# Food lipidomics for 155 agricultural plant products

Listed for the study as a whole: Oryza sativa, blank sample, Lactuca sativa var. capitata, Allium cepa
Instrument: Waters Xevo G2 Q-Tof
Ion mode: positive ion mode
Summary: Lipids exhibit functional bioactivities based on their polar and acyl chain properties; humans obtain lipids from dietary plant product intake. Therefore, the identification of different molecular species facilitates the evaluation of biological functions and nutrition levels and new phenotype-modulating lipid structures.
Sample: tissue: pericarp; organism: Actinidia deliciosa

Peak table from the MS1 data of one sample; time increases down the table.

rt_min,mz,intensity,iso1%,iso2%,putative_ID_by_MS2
8.81,719.640,1.3e3,-,-,
8.81,679.617,2.3e3,-,-,
8.83,850.780,8.0e3,62,-,
8.83,892.825,1.5e3,-,-,
8.83,396.365,1.2e3,-,-,
8.83,732.658,1.2e3,-,-,
8.83,690.614,1.0e4,50,-,
8.83,700.656,2.2e3,-,-,
8.84,395.365,5.0e3,25,-,
8.86,852.768,1.2e3,-,-,
8.88,876.797,1.7e4,58,15,TG 52:2; C55H102O6 [M+NH4]+
8.88,279.232,2.9e3,-,-,
8.91,675.604,1.8e4,48,12,
8.91,718.646,8.4e3,57,-,
8.91,423.397,6.4e3,31,-,
8.91,697.585,1.9e3,58,-,
8.91,917.827,1.1e3,-,-,
8.93,783.502,1.3e3,40,-,
8.96,692.631,8.4e4,53,14,C47H82NO2+
8.96,397.381,4.6e4,31,5,C29H49+
8.96,902.817,1.3e4,60,21,TG 54:3; C57H104O6 [M+NH4]+
8.96,1367.235,6.8e3,89,44,
8.96,706.651,3.5e3,41,-,
8.98,734.673,3.3e3,50,-,
8.98,733.655,1.8e3,-,-,
8.98,1372.191,1.2e3,-,-,
8.99,726.671,1.7e3,-,-,
9.01,726.684,1.1e3,62,16,
9.04,391.285,1.3e3,-,-,
9.04,706.626,1.2e3,-,-,
9.11,818.708,1.1e3,-,-,
9.11,391.280,1.3e3,-,-,
9.15,391.285,1.3e3,-,-,
9.17,706.633,1.1e3,-,-,
9.17,1019.888,1.3e3,-,-,
9.18,977.850,1.2e3,-,-,
9.18,1004.841,1.1e3,-,-,
9.19,978.860,6.8e3,68,27,
9.19,1021.909,1.1e3,-,-,
9.20,692.638,1.8e3,-,-,
9.21,994.875,1.2e3,-,-,
9.23,994.863,1.1e3,-,-,
9.23,1033.859,1.3e3,99,-,
9.26,992.841,5.6e3,77,-,
9.26,706.652,1.2e3,-,-,
9.26,693.633,1.6e3,-,-,
9.26,395.366,1.4e3,-,-,
9.27,994.845,1.7e3,19,-,
9.30,1371.258,1.5e3,-,-,
9.30,391.283,1.4e3,-,-,
9.30,720.659,2.5e3,-,-,
9.30,678.630,1.8e3,-,-,
9.30,878.809,3.4e3,58,14,
9.30,423.398,1.9e3,-,-,
9.33,677.620,3.6e3,-,-,
9.36,720.673,1.5e3,-,-,
9.36,735.676,1.2e3,-,-,
9.37,694.646,2.6e4,46,13,C47H84NO2+
9.37,397.381,1.7e4,34,6,
9.37,904.831,3.3e3,60,26,
9.37,1372.270,2.4e3,53,-,
9.37,1359.258,2.2e3,99,52,
9.38,409.381,6.9e3,37,4,
9.38,728.682,1.3e3,-,-,
9.38,754.704,1.1e3,-,-,
9.40,818.770,2.2e3,48,-,
9.41,736.689,1.7e3,42,-,
9.45,696.643,1.3e3,-,-,
9.48,1006.890,3.5e3,82,36,
9.48,410.390,1.7e3,-,-,
9.51,169.134,1.2e3,-,-,
9.55,754.708,1.1e3,-,-,
9.63,1007.890,1.5e3,-,-,
9.66,1006.891,2.2e3,-,-,
9.72,1020.870,4.9e3,75,29,
9.74,1061.893,1.2e3,-,-,
9.74,1062.904,1.5e3,-,-,
9.74,391.281,1.2e3,-,-,
9.84,391.280,1.7e3,-,-,
9.88,397.383,1.5e3,37,-,
9.89,169.134,1.1e3,-,-,
9.93,397.385,1.2e3,-,-,
9.97,409.376,1.2e3,-,-,
10.03,391.284,1.5e3,-,-,
10.44,391.283,1.5e3,-,-,
10.53,169.135,1.4e3,-,-,
10.54,391.282,1.4e3,-,-,
10.62,147.932,1.5e3,-,-,
10.76,391.284,1.6e3,-,-,
10.89,149.928,1.2e3,-,-,
10.89,111.091,1.1e3,-,-,
10.92,391.285,1.3e3,39,-,
11.04,169.135,1.5e3,-,-,
11.08,1220.045,1.2e3,-,-,
11.09,1219.042,1.5e3,-,-,
11.14,391.284,1.2e3,-,-,
11.32,170.129,1.1e3,-,-,
11.37,169.133,1.2e3,-,-,
11.47,1221.058,1.7e3,88,-,
11.48,169.134,1.1e3,-,-,
